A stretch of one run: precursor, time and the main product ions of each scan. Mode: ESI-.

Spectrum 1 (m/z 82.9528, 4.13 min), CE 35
{66.9580, 6}
{82.9529, 100}

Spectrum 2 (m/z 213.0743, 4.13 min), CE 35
{63.9612, 10}
{64.9690, 20}
{65.9685, 1}
{92.0494, 3}
{93.0527, 4}
{136.0428, 2}
{141.0006, 4}
{142.0041, 5}
{147.0999, 7}
{148.1122, 2}
{149.1156, 13}
{156.0115, 2}
{157.0152, 2}
{213.0780, 100}

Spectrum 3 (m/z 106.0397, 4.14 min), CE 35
{59.9953, 1}
{64.0180, 11}
{65.0133, 14}
{69.8905, 1}
{79.0289, 1}
{106.0399, 100}

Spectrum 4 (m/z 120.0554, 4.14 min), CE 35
{61.9871, 6}
{65.0133, 3}
{68.9864, 3}
{69.0245, 2}
{79.0289, 5}
{120.0555, 100}

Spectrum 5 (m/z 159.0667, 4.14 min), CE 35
{59.0127, 17}
{61.9871, 11}
{65.0133, 32}
{78.9177, 100}
{93.0527, 9}
{97.0283, 9}
{106.0399, 20}
{115.0390, 12}
{115.0752, 12}
{118.0400, 18}
{118.9410, 46}
{132.0557, 31}
{136.9516, 9}
{159.0667, 45}

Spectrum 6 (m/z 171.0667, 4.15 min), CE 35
{65.0132, 31}
{71.9380, 6}
{81.0444, 8}
{89.0133, 20}
{96.9589, 51}
{105.0446, 22}
{106.0398, 11}
{108.8966, 6}
{127.0756, 30}
{127.1119, 14}
{129.0450, 11}
{130.0399, 17}
{144.0558, 37}
{171.0667, 100}

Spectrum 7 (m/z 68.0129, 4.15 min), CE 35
{50.0024, 34}
{51.5127, 1}
{65.9972, 3}
{68.0129, 100}

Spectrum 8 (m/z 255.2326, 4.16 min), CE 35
{255.2328, 100}

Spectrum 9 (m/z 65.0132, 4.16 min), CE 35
{64.0054, 2}
{64.9691, 2}
{65.0133, 100}

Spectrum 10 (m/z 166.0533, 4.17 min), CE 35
{79.9561, 49}
{80.9639, 4}
{166.0535, 100}

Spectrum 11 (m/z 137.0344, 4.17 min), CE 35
{53.0219, 2}
{57.0043, 2}
{65.9973, 3}
{66.0337, 3}
{79.9561, 16}
{93.0446, 100}
{99.9172, 2}
{108.0207, 3}
{137.0346, 17}

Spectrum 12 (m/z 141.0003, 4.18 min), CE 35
{54.9141, 6}
{63.9612, 32}
{74.9926, 100}
{93.0333, 8}
{105.8640, 5}
{114.8932, 7}
{141.0004, 34}

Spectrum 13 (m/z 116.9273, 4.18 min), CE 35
{73.0283, 1}
{90.0085, 1}
{99.9246, 21}
{116.9274, 100}

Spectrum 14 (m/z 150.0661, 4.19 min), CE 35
{57.0432, 10}
{65.0132, 19}
{67.0289, 100}
{81.0446, 24}
{82.0285, 23}
{91.0287, 34}
{108.0556, 77}
{109.0395, 67}
{136.0153, 11}
{150.0664, 49}

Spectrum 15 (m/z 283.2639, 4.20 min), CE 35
{283.2641, 100}

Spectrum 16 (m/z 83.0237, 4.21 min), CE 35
{66.9580, 38}
{83.0239, 100}

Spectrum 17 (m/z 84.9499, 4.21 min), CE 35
{68.9550, 6}
{84.9499, 100}

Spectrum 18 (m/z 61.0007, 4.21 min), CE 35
{60.9918, 100}

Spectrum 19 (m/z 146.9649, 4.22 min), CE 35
{61.9871, 100}
{65.0133, 2}
{91.0288, 2}
{105.0445, 3}
{119.0237, 4}
{120.0554, 2}
{142.1493, 2}

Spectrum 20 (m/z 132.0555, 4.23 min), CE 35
{50.0025, 7}
{58.9557, 4}
{64.0180, 5}
{65.0133, 13}
{67.0289, 61}
{76.1013, 4}
{77.0133, 5}
{81.0446, 20}
{90.0166, 4}
{91.0289, 100}
{93.0001, 6}
{105.0446, 25}
{109.0271, 4}
{132.0557, 90}

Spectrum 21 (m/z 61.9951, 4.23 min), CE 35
{60.9919, 1}
{61.9872, 100}
{61.9952, 32}

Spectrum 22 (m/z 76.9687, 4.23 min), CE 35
{59.9661, 3}
{59.9841, 3}
{76.9688, 100}

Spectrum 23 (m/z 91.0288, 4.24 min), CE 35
{50.0024, 24}
{59.9661, 5}
{64.0181, 5}
{65.0133, 3}
{74.9896, 21}
{75.9611, 4}
{81.9543, 1}
{85.9698, 1}
{91.0290, 100}

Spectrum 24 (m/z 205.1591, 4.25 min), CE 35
{56.9945, 6}
{59.9841, 2}
{79.9560, 1}
{166.0535, 4}
{189.1280, 1}
{205.1591, 100}

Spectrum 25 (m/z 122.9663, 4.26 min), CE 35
{56.9945, 26}
{58.0286, 16}
{59.9840, 10}
{64.0180, 11}
{65.0134, 9}
{81.0446, 100}
{82.0285, 25}
{82.9528, 7}

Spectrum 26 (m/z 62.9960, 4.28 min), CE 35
{60.9919, 1}
{62.9961, 100}

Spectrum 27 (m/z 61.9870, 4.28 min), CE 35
{60.9919, 1}
{61.9871, 100}
{61.9952, 32}

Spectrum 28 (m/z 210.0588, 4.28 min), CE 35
{63.9613, 14}
{64.9690, 14}
{67.0163, 2}
{69.9087, 2}
{72.0463, 2}
{87.0305, 1}
{92.0493, 7}
{93.0334, 2}
{120.9849, 2}
{141.0006, 75}
{146.0965, 4}
{156.0116, 52}
{183.0671, 6}
{210.0590, 100}

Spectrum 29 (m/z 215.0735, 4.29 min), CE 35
{65.9570, 11}
{66.9648, 21}
{85.0283, 9}
{92.0494, 3}
{93.0527, 4}
{138.0384, 3}
{139.0420, 2}
{142.9964, 3}
{143.9997, 5}
{144.0079, 4}
{147.0998, 8}
{149.1155, 13}
{159.0108, 2}
{215.0736, 100}

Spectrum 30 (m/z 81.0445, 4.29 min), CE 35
{64.0181, 6}
{65.0133, 18}
{71.9955, 1}
{81.0446, 100}

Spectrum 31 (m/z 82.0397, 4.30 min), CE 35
{64.0181, 8}
{65.9973, 14}
{66.0085, 12}
{66.9580, 11}
{72.0480, 3}
{82.0398, 100}

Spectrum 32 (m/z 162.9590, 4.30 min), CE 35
{56.9946, 100}
{61.9871, 6}
{66.0086, 3}
{82.0398, 8}
{95.0601, 3}
{120.0438, 3}
{120.0555, 4}
{121.0396, 5}
{121.0509, 32}
{122.9664, 42}
{136.0505, 10}
{140.9770, 29}
{146.0344, 2}
{162.9593, 9}

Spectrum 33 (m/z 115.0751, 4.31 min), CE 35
{71.0125, 13}
{71.0490, 26}
{73.0394, 10}
{76.0410, 6}
{81.8995, 5}
{97.0284, 11}
{97.9300, 19}
{115.0753, 100}

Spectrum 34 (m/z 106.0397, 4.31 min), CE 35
{59.9953, 1}
{64.0180, 12}
{65.0133, 14}
{79.0288, 1}
{84.0237, 1}
{106.0399, 100}

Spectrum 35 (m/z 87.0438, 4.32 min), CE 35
{69.0606, 3}
{72.0412, 4}
{75.8838, 3}
{87.0439, 100}

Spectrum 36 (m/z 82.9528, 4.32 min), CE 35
{66.9580, 6}
{82.9529, 100}

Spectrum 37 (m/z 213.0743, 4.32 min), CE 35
{63.9612, 9}
{64.9690, 21}
{65.9684, 2}
{92.0494, 3}
{93.0527, 4}
{136.0428, 3}
{137.0465, 2}
{141.0006, 3}
{142.0041, 4}
{147.0999, 7}
{149.1155, 11}
{156.0116, 2}
{157.0152, 2}
{213.0780, 100}

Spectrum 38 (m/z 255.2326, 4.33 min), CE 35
{255.2328, 100}

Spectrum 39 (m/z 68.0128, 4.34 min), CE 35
{50.0024, 38}
{51.7634, 1}
{61.1162, 1}
{65.9972, 2}
{68.0129, 100}

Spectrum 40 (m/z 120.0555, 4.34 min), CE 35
{61.9871, 4}
{65.0132, 1}
{65.9972, 2}
{79.0289, 4}
{93.0083, 1}
{103.9191, 2}
{120.0555, 100}

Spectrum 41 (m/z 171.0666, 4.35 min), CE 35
{63.8860, 6}
{65.0132, 30}
{83.0490, 7}
{89.0133, 15}
{96.9589, 35}
{96.9981, 5}
{105.0446, 24}
{106.0402, 7}
{127.0754, 16}
{127.1113, 9}
{129.0447, 11}
{130.0400, 16}
{144.0557, 33}
{171.0666, 100}

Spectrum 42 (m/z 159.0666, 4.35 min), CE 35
{59.0126, 10}
{61.9871, 8}
{65.0134, 23}
{74.9926, 9}
{78.9176, 100}
{91.0289, 10}
{93.0527, 10}
{106.0399, 22}
{118.0399, 17}
{118.9409, 53}
{119.0479, 11}
{132.0556, 29}
{136.9518, 10}
{159.0667, 50}

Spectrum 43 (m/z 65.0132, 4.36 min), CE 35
{63.9531, 1}
{64.0054, 2}
{64.9690, 1}
{65.0133, 100}

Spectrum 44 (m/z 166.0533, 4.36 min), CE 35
{79.9561, 49}
{80.9639, 4}
{166.0535, 100}

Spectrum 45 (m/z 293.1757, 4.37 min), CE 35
{61.9871, 3}
{71.0127, 7}
{79.9561, 3}
{146.9649, 2}
{192.1151, 6}
{193.1586, 2}
{207.1385, 3}
{218.0950, 2}
{220.1465, 39}
{221.1543, 100}
{236.1052, 78}
{293.1777, 26}

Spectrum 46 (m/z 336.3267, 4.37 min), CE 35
{58.0286, 5}
{79.1121, 1}
{114.9187, 2}
{254.9057, 2}
{336.3275, 100}

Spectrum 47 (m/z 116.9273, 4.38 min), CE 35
{73.0283, 1}
{90.0086, 2}
{99.9246, 20}
{116.9274, 100}

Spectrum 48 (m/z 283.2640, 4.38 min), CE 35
{214.4355, 2}
{283.2642, 100}

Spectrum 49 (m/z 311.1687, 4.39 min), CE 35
{56.9946, 4}
{82.9529, 2}
{166.0536, 5}
{183.0114, 17}
{184.0191, 4}
{188.9387, 15}
{204.9126, 8}
{206.9495, 6}
{216.0096, 1}
{238.2966, 1}
{247.2066, 1}
{250.9398, 2}
{256.8255, 1}
{311.1687, 100}

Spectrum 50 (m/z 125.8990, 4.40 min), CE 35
{53.0250, 4}
{70.9919, 4}
{100.9820, 3}
{125.8987, 100}

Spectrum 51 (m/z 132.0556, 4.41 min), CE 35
{59.8896, 5}
{64.0181, 5}
{65.0134, 16}
{67.0290, 68}
{81.0446, 16}
{91.0289, 100}
{93.0003, 11}
{105.0446, 32}
{132.0556, 99}

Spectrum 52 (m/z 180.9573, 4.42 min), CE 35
{69.0594, 2}
{74.9606, 3}
{74.9926, 100}
{78.9579, 3}
{140.9646, 47}
{149.0112, 3}
{157.0148, 2}
{158.9752, 18}
{175.0009, 2}
{180.9571, 5}

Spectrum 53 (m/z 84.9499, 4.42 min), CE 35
{68.9550, 5}
{84.9499, 100}

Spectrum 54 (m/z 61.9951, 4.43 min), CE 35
{61.9871, 100}
{61.9952, 34}

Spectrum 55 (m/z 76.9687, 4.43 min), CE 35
{59.9661, 3}
{59.9841, 3}
{76.9688, 100}

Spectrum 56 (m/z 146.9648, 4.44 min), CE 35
{57.9278, 1}
{61.9871, 100}
{65.0133, 2}
{82.0397, 2}
{89.9637, 1}
{105.0447, 3}
{119.0238, 3}
{145.1664, 1}

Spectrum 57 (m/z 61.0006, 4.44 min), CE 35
{60.9919, 100}

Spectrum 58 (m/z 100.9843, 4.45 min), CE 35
{56.9946, 100}
{60.9919, 43}
{61.9871, 25}
{73.1027, 25}
{74.9925, 71}
{84.9499, 37}

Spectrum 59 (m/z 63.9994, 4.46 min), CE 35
{63.9596, 1}
{63.9612, 5}
{63.9914, 100}
{63.9995, 35}

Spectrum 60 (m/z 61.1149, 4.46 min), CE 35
{60.9919, 100}

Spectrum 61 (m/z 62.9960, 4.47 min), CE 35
{60.9919, 1}
{62.9962, 100}

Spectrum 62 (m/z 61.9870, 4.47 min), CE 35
{60.9919, 1}
{61.9872, 100}
{61.9952, 31}

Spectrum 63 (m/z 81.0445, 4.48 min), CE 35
{63.9613, 1}
{64.0180, 5}
{65.0133, 19}
{81.0446, 100}

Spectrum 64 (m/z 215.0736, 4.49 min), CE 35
{65.9570, 10}
{66.9649, 22}
{85.0283, 5}
{92.0493, 2}
{93.0526, 4}
{138.0385, 3}
{139.0419, 2}
{142.9964, 3}
{143.9997, 5}
{144.0079, 5}
{147.0998, 8}
{149.1156, 13}
{159.0107, 2}
{215.0737, 100}

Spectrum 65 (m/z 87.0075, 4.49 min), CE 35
{50.2808, 16}
{51.1263, 16}
{54.3098, 16}
{75.3464, 18}
{87.0075, 100}

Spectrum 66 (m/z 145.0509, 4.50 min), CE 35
{70.0110, 7}
{71.0385, 7}
{78.8937, 9}
{99.0805, 8}
{106.8934, 11}
{108.8646, 8}
{118.0399, 100}
{140.1311, 9}
{145.0509, 46}

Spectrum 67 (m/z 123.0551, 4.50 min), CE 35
{56.9946, 38}
{58.0287, 30}
{59.9841, 16}
{64.0181, 8}
{81.0446, 100}
{82.0286, 33}
{82.9530, 11}
{95.0127, 14}
{123.0552, 88}

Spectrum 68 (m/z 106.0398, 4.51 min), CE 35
{59.9952, 1}
{64.0180, 11}
{65.0133, 14}
{106.0398, 100}

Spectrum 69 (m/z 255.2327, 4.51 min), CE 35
{255.2328, 100}

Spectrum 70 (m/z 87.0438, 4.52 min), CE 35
{69.0396, 3}
{87.0439, 100}

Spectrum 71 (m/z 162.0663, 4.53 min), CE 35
{56.9946, 100}
{61.9871, 7}
{65.0133, 4}
{66.0084, 3}
{78.9177, 4}
{82.0398, 8}
{95.0602, 3}
{118.9913, 3}
{120.0436, 3}
{121.0508, 43}
{122.9664, 45}
{135.0441, 4}
{136.0504, 6}
{140.9771, 30}

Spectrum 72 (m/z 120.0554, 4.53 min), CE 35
{57.0330, 2}
{61.9871, 7}
{65.9973, 3}
{68.9236, 2}
{79.0289, 5}
{103.9191, 4}
{120.0557, 100}

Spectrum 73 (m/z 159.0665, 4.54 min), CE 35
{59.0126, 7}
{61.9872, 15}
{65.0133, 31}
{74.9926, 7}
{78.9176, 100}
{91.0289, 10}
{93.0528, 12}
{106.0398, 26}
{118.0400, 21}
{118.9408, 45}
{119.0479, 9}
{132.0556, 40}
{136.9516, 14}
{159.0667, 67}

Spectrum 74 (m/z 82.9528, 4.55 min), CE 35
{66.9580, 6}
{82.9529, 100}

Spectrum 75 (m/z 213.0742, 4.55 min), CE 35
{63.9612, 10}
{64.9690, 20}
{92.0494, 3}
{93.0527, 3}
{136.0428, 3}
{137.0464, 2}
{141.0006, 4}
{142.0042, 5}
{147.0999, 8}
{148.1122, 2}
{149.1155, 12}
{156.0116, 2}
{157.0152, 2}
{213.0780, 100}

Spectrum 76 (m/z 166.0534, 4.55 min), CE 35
{79.9561, 48}
{80.9639, 4}
{166.0534, 100}

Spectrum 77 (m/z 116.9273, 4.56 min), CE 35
{73.0282, 1}
{90.0086, 1}
{99.9246, 20}
{116.9274, 100}

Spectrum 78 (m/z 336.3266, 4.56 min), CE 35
{58.0285, 3}
{66.0836, 2}
{71.9482, 2}
{75.9988, 2}
{112.8749, 2}
{143.1343, 2}
{222.1137, 2}
{222.1244, 4}
{229.9540, 2}
{274.2062, 2}
{336.3275, 100}

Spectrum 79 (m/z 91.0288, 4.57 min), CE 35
{50.0024, 20}
{59.9661, 3}
{64.0180, 5}
{65.0134, 2}
{74.9896, 23}
{75.9610, 4}
{91.0289, 100}

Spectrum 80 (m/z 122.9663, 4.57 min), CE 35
{50.0667, 6}
{56.9946, 26}
{58.0286, 11}
{59.9842, 11}
{62.9690, 7}
{64.0181, 18}
{74.9076, 9}
{81.0446, 100}
{82.0286, 30}
{82.0401, 7}
{82.9529, 7}
{96.0443, 13}

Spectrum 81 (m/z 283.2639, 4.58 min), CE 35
{283.2642, 100}

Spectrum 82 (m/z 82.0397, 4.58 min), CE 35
{64.0180, 9}
{65.9973, 10}
{66.0086, 12}
{66.0166, 5}
{66.9580, 9}
{82.0398, 100}

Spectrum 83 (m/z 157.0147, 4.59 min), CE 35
{65.0133, 7}
{74.9926, 7}
{78.9721, 5}
{79.9799, 6}
{89.0133, 3}
{90.9701, 28}
{91.0290, 2}
{92.0493, 17}
{93.0527, 63}
{113.0596, 2}
{115.0290, 9}
{130.0400, 27}
{134.9722, 2}
{157.0152, 100}

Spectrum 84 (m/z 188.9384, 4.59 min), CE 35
{56.9945, 100}
{59.9840, 21}
{65.0133, 2}
{78.9620, 2}
{82.9529, 11}
{83.0488, 2}
{102.0550, 2}
{106.0398, 3}
{147.0666, 5}
{159.1302, 2}
{162.0660, 2}
{162.9594, 4}
{188.9386, 100}

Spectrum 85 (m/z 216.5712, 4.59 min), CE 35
{65.9570, 50}
{66.9649, 70}
{140.0427, 43}
{144.0083, 100}
{145.0117, 49}
{182.0686, 38}
{187.1078, 54}

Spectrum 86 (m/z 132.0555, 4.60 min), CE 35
{64.0181, 4}
{65.0133, 12}
{65.0299, 4}
{67.0289, 73}
{72.1048, 4}
{77.0133, 7}
{81.0446, 12}
{91.0289, 97}
{93.9847, 4}
{105.0447, 26}
{106.0396, 6}
{132.0556, 100}

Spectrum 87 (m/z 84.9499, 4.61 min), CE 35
{68.9551, 5}
{84.9500, 100}

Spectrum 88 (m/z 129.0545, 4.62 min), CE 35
{51.4825, 43}
{56.5877, 45}
{64.1313, 45}
{64.9582, 50}
{66.5043, 49}
{68.5942, 43}
{79.8417, 47}
{85.0284, 100}

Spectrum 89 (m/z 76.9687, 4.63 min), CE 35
{59.9661, 4}
{59.9841, 4}
{76.9688, 100}

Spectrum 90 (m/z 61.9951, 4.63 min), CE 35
{60.9919, 1}
{61.9872, 100}
{61.9952, 30}

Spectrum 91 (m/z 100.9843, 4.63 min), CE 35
{56.9946, 97}
{57.0333, 33}
{58.0286, 27}
{60.9919, 57}
{74.9926, 100}
{77.8905, 34}
{79.0313, 30}

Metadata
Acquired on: Q Exactive
Method: HILIC negative mode DDA
Run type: blank
Dataset: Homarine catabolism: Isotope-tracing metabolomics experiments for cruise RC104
